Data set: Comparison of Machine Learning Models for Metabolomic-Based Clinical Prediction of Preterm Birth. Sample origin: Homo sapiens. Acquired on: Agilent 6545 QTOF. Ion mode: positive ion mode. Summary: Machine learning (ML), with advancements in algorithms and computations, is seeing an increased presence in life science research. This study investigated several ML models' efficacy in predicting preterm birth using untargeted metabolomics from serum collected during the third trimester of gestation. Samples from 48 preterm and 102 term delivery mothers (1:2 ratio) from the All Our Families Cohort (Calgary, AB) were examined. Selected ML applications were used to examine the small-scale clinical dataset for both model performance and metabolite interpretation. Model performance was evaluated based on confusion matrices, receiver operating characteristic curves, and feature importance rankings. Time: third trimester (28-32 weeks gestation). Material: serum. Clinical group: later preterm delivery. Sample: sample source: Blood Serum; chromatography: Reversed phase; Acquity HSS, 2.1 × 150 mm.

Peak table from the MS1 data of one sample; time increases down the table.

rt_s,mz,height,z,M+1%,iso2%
448,359.183,5.7e2,-,-,-
448,170.083,2.2e3,-,-,-
448,290.268,1.0e3,-,-,-
448,129.057,8.6e2,-,-,-
449,150.072,2.9e3,-,-,-
449,245.114,2.4e3,-,-,-
449,392.728,8.4e2,-,-,-
449,307.150,7.8e2,-,-,-
449,288.289,6.1e2,-,-,-
449,313.197,2.0e3,1,19,-
449,369.223,2.0e3,-,-,-
449,175.080,1.0e3,-,-,-
449,385.181,6.0e2,-,-,-
449,304.151,5.4e2,-,-,-
449,255.156,5.3e2,-,-,-
449,387.233,6.2e2,-,-,-
449,409.182,5.6e2,-,-,-
449,343.206,5.0e2,-,-,-
450,251.124,3.0e3,1,14,-
450,172.028,2.2e3,-,-,-
450,289.140,1.9e3,1,19,-
450,318.075,1.3e3,-,-,-
450,310.200,9.1e2,-,-,-
450,359.202,8.3e2,-,-,-
450,315.177,7.9e2,-,-,-
450,303.156,1.5e3,-,-,-
450,235.130,1.2e3,-,-,-
450,233.151,1.1e3,-,-,-
450,365.155,1.0e3,-,-,-
450,313.096,8.2e2,-,-,-
450,353.155,5.9e2,-,-,-
450,293.135,1.3e3,-,-,-
450,367.208,5.3e2,-,-,-
451,259.130,8.0e2,-,-,-
451,263.161,2.9e3,1,19,-
451,261.145,1.1e3,-,-,-
451,163.112,2.9e3,1,11,-
451,243.158,8.3e2,-,-,-
451,217.120,5.2e2,-,-,-
452,293.171,1.6e3,-,-,-
452,211.130,1.5e3,-,-,-
452,311.146,1.0e3,-,-,-
452,295.187,8.7e2,-,-,-
452,403.228,8.2e2,-,-,-
452,261.169,6.2e2,-,-,-
452,572.845,5.1e2,-,-,-
452,277.140,1.4e3,-,-,-
452,247.129,9.7e2,-,-,-
452,484.793,9.5e2,-,-,-
452,396.741,6.1e2,-,-,-
453,233.106,1.7e3,1,18,-
453,550.331,1.0e3,-,-,-
453,506.806,8.3e2,-,-,-
453,528.819,7.6e2,2,47,-
453,484.292,1.8e3,-,-,-
453,206.151,9.7e2,-,-,-
453,769.489,5.9e2,-,-,-
453,813.516,5.4e2,-,-,-
453,179.104,5.3e2,-,-,-
454,440.265,2.4e3,2,43,-
454,462.278,2.0e3,2,48,-
454,506.304,1.7e3,1,25,-
454,725.463,8.8e2,-,-,-
454,572.344,8.3e2,-,-,-
454,550.832,6.7e2,-,-,-
454,594.358,6.3e2,2,59,-
454,396.239,1.6e3,-,-,-
454,528.317,1.2e3,-,-,-
454,393.187,7.5e2,-,-,-
454,309.145,1.5e3,1,20,-
455,374.226,1.0e3,-,-,-
455,637.411,7.2e2,1,39,-
455,681.437,9.2e2,1,35,-
455,451.228,5.1e2,-,-,-
455,259.093,3.1e3,1,15,-
455,418.252,2.1e3,2,38,-
455,219.135,8.3e2,-,-,-
456,199.132,1.3e3,-,-,-
456,302.214,1.1e3,-,-,-
456,255.090,7.0e2,-,-,-
456,139.112,6.3e2,-,-,-
457,68.993,1.4e3,-,-,-
457,148.562,1.3e3,-,-,-
457,405.250,1.2e3,1,23,-
457,423.196,8.8e2,-,-,-
457,239.161,5.5e2,-,-,-
457,230.248,1.7e3,1,19,-
457,136.059,7.5e2,-,-,-
458,289.176,1.7e3,1,17,-
458,185.154,5.3e2,-,-,-
459,258.279,9.8e2,-,-,-
459,367.171,8.8e2,-,-,-
459,491.281,6.0e2,-,-,-
459,245.096,1.9e3,-,-,-
459,421.181,9.4e2,-,-,-
459,339.140,5.3e2,-,-,-
459,335.181,3.3e3,1,18,-
459,409.218,2.8e3,1,22,-
460,89.507,2.4e3,-,-,-
460,304.283,1.5e3,-,-,-
460,172.169,8.7e2,-,-,-
460,447.255,7.4e2,-,-,-
460,369.225,6.3e2,-,-,-
460,288.289,1.0e3,-,-,-
460,469.268,5.1e2,-,-,-
460,286.143,2.7e3,1,20,-
461,244.263,1.6e3,-,-,-
461,98.096,2.5e3,-,-,-
461,249.109,9.8e2,-,-,-
462,267.156,8.6e2,-,-,-
462,295.187,7.4e2,-,-,-
462,315.215,1.0e3,-,-,-
463,203.104,1.9e3,-,-,-
463,289.141,1.5e3,-,-,-
463,181.122,1.2e3,-,-,-
463,206.117,6.5e2,-,-,-
463,519.291,1.1e3,1,34,-
463,241.177,8.3e2,-,-,-
463,541.272,5.9e2,-,-,-
463,285.257,3.9e3,1,19,-
463,253.140,8.9e2,-,-,-
463,288.645,6.7e2,-,-,-
463,343.294,6.3e2,-,-,-
463,395.202,6.2e2,-,-,-
464,268.187,1.7e3,-,-,-
464,397.182,8.1e2,-,-,-
464,297.130,2.8e3,1,15,-
464,279.155,1.8e3,1,18,-
464,231.062,7.1e2,-,-,-
464,237.145,1.6e3,-,-,-
464,408.205,9.4e2,-,-,-
465,289.200,2.9e3,1,17,-
465,208.134,2.1e3,1,13,-
465,184.591,1.4e3,-,-,-
465,333.165,9.3e2,-,-,-
465,271.189,3.5e3,1,14,-
465,331.114,1.1e3,-,-,-
465,164.077,6.9e2,-,-,-
466,329.195,5.1e2,-,-,-
466,441.207,9.2e2,-,-,-
466,180.102,7.1e2,-,-,-
467,302.267,1.5e3,-,-,-
468,363.213,9.6e2,-,-,-
468,255.167,2.2e3,-,-,-
468,288.289,6.1e2,-,-,-
469,132.004,1.8e3,-,-,-
469,172.169,1.5e3,-,-,-
469,235.130,1.2e3,-,-,-
469,283.151,1.2e3,-,-,-
470,125.986,3.0e3,-,-,-
470,313.161,9.5e2,-,-,-
470,281.171,1.6e3,-,-,-
470,242.284,8.3e2,-,-,-
471,405.187,1.3e3,-,-,-
471,359.181,5.5e2,-,-,-
471,253.177,2.8e3,1,15,-
471,244.263,2.0e3,1,18,-
471,459.486,6.0e2,-,-,-
472,180.136,2.8e3,-,-,-
472,209.114,1.1e3,-,-,-
472,252.229,7.6e2,-,-,-
472,443.261,6.6e2,-,-,-
472,139.581,5.6e2,-,-,-
472,247.166,1.2e3,-,-,-
472,461.272,7.7e2,-,-,-
472,535.338,2.2e3,1,22,-
472,250.114,1.2e3,2,30,-
472,623.389,8.0e2,-,-,-
472,579.853,6.9e2,-,-,-
472,200.164,6.1e2,-,-,-
472,119.067,5.7e2,-,-,-
472,393.187,5.3e2,-,-,-
473,251.124,1.6e3,-,-,-
473,377.192,6.4e2,-,-,-
473,411.197,2.0e3,1,23,-
473,286.273,1.2e3,-,-,-
473,601.364,8.3e2,2,66,-
473,293.135,1.2e3,-,-,-
474,579.363,1.3e3,1,24,-
474,403.264,3.6e3,1,19,-
474,491.313,3.0e3,-,-,-
474,557.338,1.2e3,2,58,-
474,262.177,5.3e2,-,-,-
475,359.239,1.7e3,-,-,-
475,513.313,1.6e3,-,-,-
475,322.200,1.5e3,-,-,-
475,583.253,1.1e3,1,38,-
475,337.161,5.7e2,-,-,-
475,344.182,6.3e2,-,-,-
475,274.272,5.6e2,-,-,-
476,295.150,1.9e3,1,16,-
476,535.827,7.4e2,-,-,-
476,491.801,9.1e2,-,-,-
476,469.286,1.8e3,2,49,-
477,413.135,2.2e3,1,22,-
477,315.213,1.6e3,-,-,-
477,633.253,9.3e2,1,37,-
477,513.814,8.6e2,-,-,-
477,309.165,1.2e3,-,-,-
477,447.775,7.8e2,-,-,-
478,178.013,2.2e3,2,24,-
478,180.963,1.8e3,-,-,-
478,150.513,1.0e3,-,-,-
478,171.027,8.0e2,-,-,-
478,236.073,7.9e2,-,-,-
478,492.318,6.3e2,-,-,-
478,309.016,5.6e2,-,-,-
478,150.016,2.8e3,-,-,-
478,347.040,2.4e3,2,44,-
478,179.014,2.2e3,2,26,-
478,459.067,1.3e3,1,28,-
478,180.012,9.4e2,-,-,-
478,175.024,9.1e2,-,-,-
478,249.109,8.8e2,-,-,-
478,319.989,7.3e2,-,-,-
478,125.005,6.8e2,-,-,-
478,456.059,5.5e2,-,-,-
478,219.047,2.7e3,1,16,-
478,302.999,2.3e3,-,-,-
478,129.001,1.4e3,-,-,-
478,162.038,1.1e3,2,34,-
478,158.519,1.1e3,-,-,-
478,259.533,7.6e2,-,-,-
479,242.032,1.5e3,-,-,-
479,425.260,1.2e3,-,-,-
479,239.020,7.0e2,-,-,-
479,321.107,6.4e2,-,-,-
479,385.220,2.0e3,1,24,-
479,303.156,1.5e3,-,-,-
479,367.210,1.2e3,-,-,-
479,379.207,1.2e3,-,-,-
479,212.088,1.3e3,-,-,-
479,323.181,5.5e2,-,-,-
480,172.169,2.9e3,1,11,-
480,439.228,6.7e2,-,-,-
480,286.273,3.0e3,1,16,-
480,425.762,6.5e2,-,-,-
480,249.205,5.8e2,-,-,-
480,381.233,5.5e2,-,-,-
481,294.202,8.8e2,-,-,-
481,273.145,6.0e2,-,-,-
481,205.119,1.3e3,-,-,-
481,333.165,5.2e2,-,-,-
482,265.104,2.0e3,1,13,-
483,249.145,2.1e3,-,-,-
483,96.960,7.1e2,-,-,-
483,397.182,5.7e2,-,-,-
483,225.148,9.0e2,-,-,-
483,274.273,6.9e2,-,-,-
483,369.187,6.0e2,-,-,-
484,272.258,2.0e3,1,16,-
484,247.130,1.9e3,-,-,-
484,147.030,8.4e2,-,-,-
484,223.130,6.7e2,-,-,-
485,160.956,6.3e2,-,-,-
485,209.153,1.3e3,-,-,-
485,275.184,5.3e2,-,-,-
485,332.182,9.4e2,-,-,-
486,289.140,3.4e3,1,15,-
486,81.520,9.0e2,-,-,-
486,261.109,6.9e2,-,-,-
486,353.192,1.7e3,1,21,-
486,325.161,7.8e2,-,-,-
486,426.320,6.8e2,-,-,-
486,461.270,6.3e2,-,-,-
486,423.197,5.1e2,-,-,-
487,431.275,3.6e3,1,21,-
487,244.637,2.1e3,2,33,-
487,349.161,9.8e2,-,-,-
487,311.182,1.1e3,-,-,-
487,61.007,9.4e2,-,-,-
487,178.123,6.2e2,-,-,-
487,224.125,1.2e3,-,-,-
487,417.244,7.5e2,-,-,-
488,281.135,7.2e2,-,-,-
488,359.181,5.5e2,-,-,-
488,425.213,3.2e3,1,22,-
488,435.233,5.1e2,-,-,-
488,267.119,9.4e2,-,-,-
489,265.104,3.7e3,-,-,-
489,330.166,6.0e2,-,-,-
489,156.578,5.3e2,-,-,-
489,347.217,6.0e2,-,-,-
490,233.114,2.3e3,1,12,-
490,84.959,1.5e3,-,-,-
490,101.950,1.4e3,-,-,-
490,142.976,1.3e3,-,-,-
490,286.273,2.2e3,1,17,-
491,369.223,3.9e3,1,17,-
491,630.385,5.5e2,2,78,-
491,231.135,5.2e2,-,-,-
491,393.187,6.8e2,-,-,-
491,337.161,5.9e2,-,-,-
491,299.182,2.8e3,1,21,-
491,373.218,6.8e2,-,-,-
492,608.372,7.6e2,-,-,-
492,379.207,9.5e2,-,-,-
492,285.065,8.5e2,-,-,-
492,307.150,6.1e2,-,-,-
492,265.142,5.8e2,-,-,-
492,257.070,5.7e2,-,-,-
492,472.301,1.7e3,1,25,-
492,302.304,1.5e3,1,25,-
492,414.299,6.9e2,-,-,-
492,327.192,5.8e2,-,-,-
493,450.319,8.0e2,-,-,-
493,432.309,7.0e2,-,-,-
493,219.135,5.9e2,-,-,-
493,263.161,3.1e3,1,16,-
493,439.192,5.5e2,-,-,-
494,299.146,9.4e2,-,-,-
494,262.177,5.9e2,-,-,-
494,586.861,6.0e2,-,-,-
494,255.099,1.1e3,-,-,-
495,155.570,1.8e3,2,17,-
495,240.120,1.6e3,-,-,-
495,586.359,1.0e3,-,-,-
495,248.162,5.9e2,-,-,-
495,253.140,3.4e3,1,13,-
495,213.148,1.9e3,-,-,-
495,275.122,1.8e3,-,-,-
495,564.346,1.1e3,2,71,-
495,153.127,6.8e2,-,-,-
495,269.106,5.7e2,-,-,-
495,176.143,5.5e2,-,-,-
496,418.251,5.2e2,-,-,-
496,387.178,1.6e3,1,22,-
496,542.333,1.2e3,2,67,-
496,404.205,1.2e3,-,-,-
496,425.134,1.1e3,-,-,-
496,608.874,5.3e2,-,-,-
496,189.090,8.7e2,-,-,-
496,455.223,5.9e2,-,-,-
496,185.154,5.7e2,-,-,-
497,207.135,1.7e3,-,-,-
497,349.161,9.0e2,-,-,-
497,374.226,7.2e2,-,-,-
497,291.205,5.9e2,-,-,-
498,405.187,2.1e3,1,20,-
498,520.320,1.2e3,-,-,-
498,335.182,2.5e3,1,24,-
498,341.166,6.8e2,-,-,-
498,303.216,3.3e3,1,16,-
498,347.180,1.2e3,-,-,-
498,171.085,1.1e3,-,-,-
498,439.228,8.8e2,-,-,-
498,343.187,6.5e2,-,-,-
498,259.129,5.5e2,-,-,-
499,191.598,1.5e3,2,24,-
499,309.202,5.4e2,-,-,-
499,184.169,5.1e2,-,-,-
500,520.821,7.5e2,-,-,-
500,241.140,5.1e2,-,-,-
500,186.956,1.2e3,-,-,-
500,393.187,8.0e2,-,-,-
500,396.239,7.7e2,-,-,-
500,105.562,5.8e2,-,-,-
500,280.189,5.2e2,-,-,-
501,498.307,1.3e3,-,-,-
501,637.410,1.3e3,1,33,-
501,220.167,5.4e2,-,-,-
501,407.202,9.3e2,-,-,-
501,307.114,8.6e2,-,-,-
501,681.436,7.9e2,-,-,-
501,251.089,5.2e2,-,-,-
502,476.294,1.1e3,-,-,-
502,498.809,6.7e2,-,-,-
502,235.130,5.4e2,-,-,-
503,254.120,3.8e3,1,16,-
503,369.225,2.0e3,1,22,-
503,255.156,1.8e3,-,-,-
503,204.090,1.8e3,2,24,-
503,386.252,8.5e2,-,-,-
503,224.603,7.1e2,-,-,-
503,225.148,7.1e2,-,-,-
503,263.161,3.9e3,1,16,-
503,311.145,1.5e3,-,-,-
503,279.192,9.7e2,-,-,-
503,291.155,7.2e2,-,-,-
503,476.796,5.9e2,-,-,-
504,341.119,2.4e3,1,17,-
504,351.214,1.6e3,1,30,-
504,333.166,2.8e3,1,19,-
504,593.385,1.9e3,1,32,-
504,251.162,1.1e3,-,-,-
504,472.301,8.2e2,-,-,-
504,450.319,7.0e2,-,-,-
504,454.281,9.6e2,-,-,-
504,208.064,6.0e2,-,-,-
505,463.231,1.5e3,1,24,-
505,553.200,5.1e2,-,-,-
505,269.171,3.0e3,1,14,-
505,549.359,2.9e3,-,-,-
505,307.047,1.9e3,-,-,-
505,294.609,8.4e2,2,37,-
505,242.069,7.8e2,-,-,-
505,274.095,5.4e2,-,-,-
505,467.166,2.6e3,1,22,-
505,231.135,8.9e2,-,-,-
505,172.052,7.8e2,-,-,-
